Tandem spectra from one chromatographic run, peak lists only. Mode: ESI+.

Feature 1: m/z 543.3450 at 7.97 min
      m/e        RA
 104.1073       339
 146.9813       257
 176.9924        61
 341.3040       396
 342.3065        41
 443.2513        43
 487.2784       999
 488.2833       136
 506.3625        43
 543.3423       138

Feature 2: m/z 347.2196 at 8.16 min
      m/e        RA
 135.0796        35
 179.1429        76
 261.2234        51
 317.1791        40
 331.3173        54
 339.2157        38
 347.2198       999

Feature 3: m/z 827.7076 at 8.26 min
      m/e        RA
 132.1022       765
 133.1044        75
 350.3401        69
 378.3337        72
 396.3461       999
 397.3499       237
 398.3535        72
 414.3580       958
 415.3606       278
 436.3368        67

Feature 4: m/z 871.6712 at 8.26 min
      m/e        RA
 436.3327        80
 458.3206       999
 458.4019        46
 459.3237       218
 460.3260        83
 461.2880        88
 545.2627        40
 871.6723       149

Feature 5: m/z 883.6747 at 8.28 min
      m/e        RA
 188.0697        33
 436.3406       817
 436.4036        36
 437.3420       293
 438.3445        56
 470.3254       999
 471.3280       307
 472.3304        88

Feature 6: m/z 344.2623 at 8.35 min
      m/e        RA
 105.0704       707
 133.1032       918
 151.1105       999
 183.1364       356
 247.1994       356
 275.2047       400
 283.2588       427
 307.2237       346
 329.2713       410
 344.2635       599

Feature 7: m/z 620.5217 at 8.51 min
      m/e        RA
 287.9594        38
 309.9456        39
 321.2401       999
 322.2460       175
 322.2710       592
 323.2728        66
 333.2371        53
 413.9686        59
 540.0034        50
 558.0233        44

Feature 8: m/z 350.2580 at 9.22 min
      m/e        RA
 109.1015        44
 239.2364       476
 240.2402       112
 257.2469        65
 313.2738       999
 314.2771       180
 315.2798        44
 331.2843       291
 332.2860        80

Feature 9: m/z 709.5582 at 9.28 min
      m/e        RA
 184.0724        52
 353.2665       999
 354.2697       240
 379.2819       837
 380.2860       178
 381.2864        36

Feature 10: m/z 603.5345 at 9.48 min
      m/e        RA
  95.0837       128
 109.1027        83
 135.1181        78
 165.0908       126
 203.1778        54
 265.2522        79
 425.3452        85
 603.5348       999

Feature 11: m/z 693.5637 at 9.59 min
      m/e        RA
 337.2722       999
 338.2753       208
 379.2831       666
 380.2859       147

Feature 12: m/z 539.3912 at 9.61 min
      m/e        RA
 105.0730        75
 395.2762        64
 536.3635        48
 537.3917        67
 539.3907       999

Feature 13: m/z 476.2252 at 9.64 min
      m/e        RA
 165.9736       312
 167.9738       122
 211.9796       570
 213.9784       383
 229.9906       149
 326.1883       346
 327.1716       197
 347.1865       144
 382.2212       180
 476.2256       999

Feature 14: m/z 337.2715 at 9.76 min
      m/e        RA
 179.1404        38
 335.2559       402
 337.2700       999

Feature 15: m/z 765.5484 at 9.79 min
      m/e        RA
 118.0865       118
 335.2492        59
 382.3271       234
 404.3153        65
 405.3162        99
 457.2338        61
 486.2547        55
 762.5120        82
 763.5320       459
 765.5472       999

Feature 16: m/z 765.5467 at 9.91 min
      m/e        RA
 184.0735        64
 379.2806        57
 380.2802        76
 392.3094        72
 393.2982        75
 395.2782       123
 460.2609        55
 464.2893        55
 763.5336       188
 765.5479       999

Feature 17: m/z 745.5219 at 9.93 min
      m/e        RA
 306.2783       822
 307.2786       235
 308.2934       608
 309.2964       192
 379.2817       690
 393.2937       236
 464.2791       196
 725.5583       292
 743.5048       378
 745.5208       999

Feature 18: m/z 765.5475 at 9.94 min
      m/e        RA
 184.0750        47
 221.1750        33
 250.1766        37
 393.2982       256
 394.2954        69
 408.3054        31
 457.2355        42
 464.2729        32
 763.5341       200
 765.5462       999

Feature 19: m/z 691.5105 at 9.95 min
      m/e        RA
 257.2165        75
 335.2589        89
 337.2689       126
 379.2820       145
 380.2864        88
 653.5267        91
 687.4746        75
 688.4866       305
 689.4935       999
 691.5087       949

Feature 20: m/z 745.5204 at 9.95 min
      m/e        RA
 293.1718       159
 306.2793       999
 307.2808       317
 308.2943       731
 309.2969       256
 379.2789       437
 393.2952       391
 707.5360       151
 743.5098       261
 745.5209       928

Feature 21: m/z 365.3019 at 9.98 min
      m/e        RA
 363.2853       120
 365.3025       999

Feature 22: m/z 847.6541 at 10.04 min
      m/e        RA
 418.3292       726
 419.3320       173
 420.3401        32
 452.3143       999
 453.3168       253
 454.3214        36

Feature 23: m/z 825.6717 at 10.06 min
      m/e        RA
 120.0812       368
 132.1017       260
 166.0865       650
 396.3472       589
 397.3492       209
 418.3293       362
 430.3314       999
 431.3350       280
 433.2928       436
 434.2979       110

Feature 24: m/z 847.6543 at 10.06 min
      m/e        RA
 188.0666        32
 418.3291       993
 419.3309       207
 420.3360        47
 452.3134       999
 453.3161       274
 454.3197        51

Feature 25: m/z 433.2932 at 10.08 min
      m/e        RA
 107.0844        15
 120.0790        78
 121.0847        18
 149.0614        15
 166.0857       120
 167.0898        54
 337.2753        14
 431.3330        19
 433.2924       999

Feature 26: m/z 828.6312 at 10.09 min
      m/e        RA
 120.0807        99
 132.1017        58
 166.0859       130
 396.3455        91
 418.3295       868
 419.3312       250
 430.3312       124
 431.3318        59
 433.2929       999
 434.2970       268

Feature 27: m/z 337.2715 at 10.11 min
      m/e        RA
 123.0809       167
 133.1026        62
 179.1416       322
 180.1478        69
 263.2379        69
 277.2167        69
 303.2337        61
 304.2341        69
 335.2585       999
 337.2695       800

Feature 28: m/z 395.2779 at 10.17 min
      m/e        RA
 132.1015       100
 133.1068         6
 247.2419         6
 265.2524         5
 313.2727         9
 350.3419        19
 378.3315         6
 395.2776       999

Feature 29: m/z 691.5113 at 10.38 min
      m/e        RA
 138.0528        72
 175.1341        69
 204.0846        93
 252.2612        71
 264.2656        81
 355.2619       182
 356.2553       110
 413.2743        80
 689.5005       541
 691.5116       999

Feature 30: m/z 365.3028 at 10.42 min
      m/e        RA
 107.1022        21
 149.0227        73
 184.0769        33
 236.2408        27
 261.2559        36
 264.2691        49
 363.2901        34
 365.3017       999

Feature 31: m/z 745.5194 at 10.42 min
      m/e        RA
 184.0722        87
 306.2780       666
 307.2814        97
 308.2929       393
 309.2929       262
 365.2999       422
 375.3652       104
 743.4935       159
 743.5325       148
 745.5241       999

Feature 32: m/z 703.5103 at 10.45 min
      m/e        RA
 125.0917        43
 175.1463        42
 184.0721       999
 185.0731        45
 282.2816        43
 365.3042        64
 544.4929        72
 700.4831        57
 701.4929       255
 703.5131       540

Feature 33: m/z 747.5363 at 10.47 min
      m/e        RA
 138.0563        67
 156.0361        63
 184.0719        79
 264.2669        74
 306.2775       145
 310.3067        76
 335.1857        61
 464.2819       102
 745.5234       647
 747.5390       999

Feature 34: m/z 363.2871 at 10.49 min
      m/e        RA
 361.2642        34
 363.2862       999

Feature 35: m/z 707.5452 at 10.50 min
      m/e        RA
 149.0988        52
 184.0720       286
 363.2860       999
 364.2904       580
 365.2963       158
 569.5308        46
 704.5103        58
 705.5245        51
 705.5806        44
 707.5392        47

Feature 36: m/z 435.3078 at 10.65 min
      m/e        RA
 120.0819       214
 121.0821        45
 166.0860       171
 167.0881        35
 419.3632        35
 433.3029        42
 435.3087       999

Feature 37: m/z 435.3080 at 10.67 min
      m/e        RA
  90.0895        18
 103.0547        21
 120.0797       108
 121.0826        37
 166.0860        86
 167.0867        26
 397.3228        12
 432.3396        15
 433.3488        26
 435.3075       999

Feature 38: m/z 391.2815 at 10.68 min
      m/e        RA
 149.0191        60
 317.2408       103
 389.2968        45
 391.2814       999

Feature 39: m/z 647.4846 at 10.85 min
      m/e        RA
 264.2686       109
 628.6046        58
 629.4767        50
 629.6040        48
 631.4814        83
 644.4608        50
 644.5273       154
 645.4689       139
 645.5324       111
 647.4850       999

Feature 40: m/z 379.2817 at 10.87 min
      m/e        RA
 377.2664       294
 377.2995       246
 379.2817       999

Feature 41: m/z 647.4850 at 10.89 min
      m/e        RA
 261.2179        53
 264.2697        90
 269.1356        76
 628.6029        84
 629.6121        50
 631.4955        63
 644.5280        86
 645.4647       153
 645.5039       129
 647.4841       999

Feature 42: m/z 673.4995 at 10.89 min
      m/e        RA
 138.0554        33
 147.1176        46
 156.0394        31
 201.1555        47
 317.2155        30
 318.2100        47
 669.4651        59
 670.4714        79
 671.4835       857
 673.4987       999

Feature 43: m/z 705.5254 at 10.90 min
      m/e        RA
 125.0003        53
 184.0727       791
 185.0762        88
 285.2326        55
 309.2041        55
 701.4926        88
 702.4944       121
 703.5074       832
 703.5878        81
 705.5245       999

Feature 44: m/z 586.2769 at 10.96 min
      m/e        RA
 149.1300        33
 273.1611        33
 286.1336        47
 288.1469       116
 299.1389       748
 300.1425       131
 301.1537       999
 302.1581       171
 557.4897        55
 586.2794       123

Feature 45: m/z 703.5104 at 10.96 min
      m/e        RA
 133.1003        81
 184.0733       439
 185.0735        41
 309.2952        64
 349.2368        60
 665.5349        76
 666.5311        73
 701.4960       346
 703.5091       999

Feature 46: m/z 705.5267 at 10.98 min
      m/e        RA
 124.9996       146
 184.0733       824
 282.2839       119
 294.2715        79
 409.3264        66
 410.3276        70
 701.4949        55
 702.4999       133
 703.5098       862
 705.5271       999

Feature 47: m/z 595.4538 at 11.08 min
      m/e        RA
 236.2371        74
 264.2678       141
 309.3325        81
 313.2807        63
 395.2772       216
 397.3768        88
 576.5755        78
 577.5730        81
 593.4729        75
 595.4517       999

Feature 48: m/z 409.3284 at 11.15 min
      m/e        RA
 151.0747        41
 409.3291       999

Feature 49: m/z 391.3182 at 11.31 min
      m/e        RA
 391.3181       999

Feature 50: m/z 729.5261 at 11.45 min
      m/e        RA
 184.0731       334
 227.1402       170
 319.1903       121
 319.2400       125
 376.2575       206
 412.2813       365
 413.2890       162
 693.4447       176
 727.5131       220
 729.5218       999

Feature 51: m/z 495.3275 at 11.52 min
      m/e        RA
 236.2358       105
 492.3777       122
 493.3745       209
 493.5218        95
 495.3276       999

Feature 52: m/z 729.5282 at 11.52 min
      m/e        RA
 175.1320       124
 184.0727       404
 337.2518       327
 412.2849       999
 413.2866       232
 430.2901       237
 448.3044       179
 449.3048       119
 727.4960       145
 729.5273       500

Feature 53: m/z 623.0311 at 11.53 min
      m/e        RA
 262.2513       532
 263.2580       374
 341.3066       451
 477.9889       759
 540.0004       766
 591.4932       362
 602.5825       999
 603.5847       858
 621.4639       422
 623.0280       867

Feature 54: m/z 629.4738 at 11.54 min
      m/e        RA
 242.2822        60
 247.2396        64
 298.2780        61
 299.2544        72
 313.2755        72
 495.3468        73
 591.4956       129
 592.4938        70
 627.4541       181
 629.4757       999

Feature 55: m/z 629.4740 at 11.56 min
      m/e        RA
 187.1456        73
 215.1684        38
 247.2091        56
 265.2634        38
 313.2713        53
 591.4991        41
 613.4689        58
 627.4545       210
 629.4751       999

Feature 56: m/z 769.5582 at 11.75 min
      m/e        RA
 306.2798        40
 319.2391        38
 337.2533        66
 340.2903        58
 431.2763        88
 432.2759        57
 487.3013        57
 694.5426        46
 713.5594        77
 769.5591       999

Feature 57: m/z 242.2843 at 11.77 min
      m/e        RA
 187.0978        69
 242.2842       999

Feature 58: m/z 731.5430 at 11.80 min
      m/e        RA
 169.0466       106
 184.0725       372
 339.2888        83
 376.2603       171
 377.2644       106
 693.5535        95
 694.5425        88
 711.5513       107
 729.5262       625
 731.5432       999

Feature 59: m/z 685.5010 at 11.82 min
      m/e        RA
 109.1005        97
 262.2571        77
 551.4402       108
 649.5374        77
 665.5429        88
 666.5411        80
 682.6295        96
 683.4858       320
 683.6368        77
 685.5027       999

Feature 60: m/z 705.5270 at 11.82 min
      m/e        RA
 177.1626        39
 184.0754        90
 189.1637        38
 206.1446        60
 229.1349        39
 615.5107        59
 701.4876        43
 702.5169        54
 703.5089       123
 705.5250       999

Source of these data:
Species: Homo sapiens
MS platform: maXis
Study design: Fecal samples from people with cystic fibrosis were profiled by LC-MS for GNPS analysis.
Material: feces
Clinical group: cystic fibrosis
Title: CF Fecal study
Keywords: cystic fibrosis, fecal
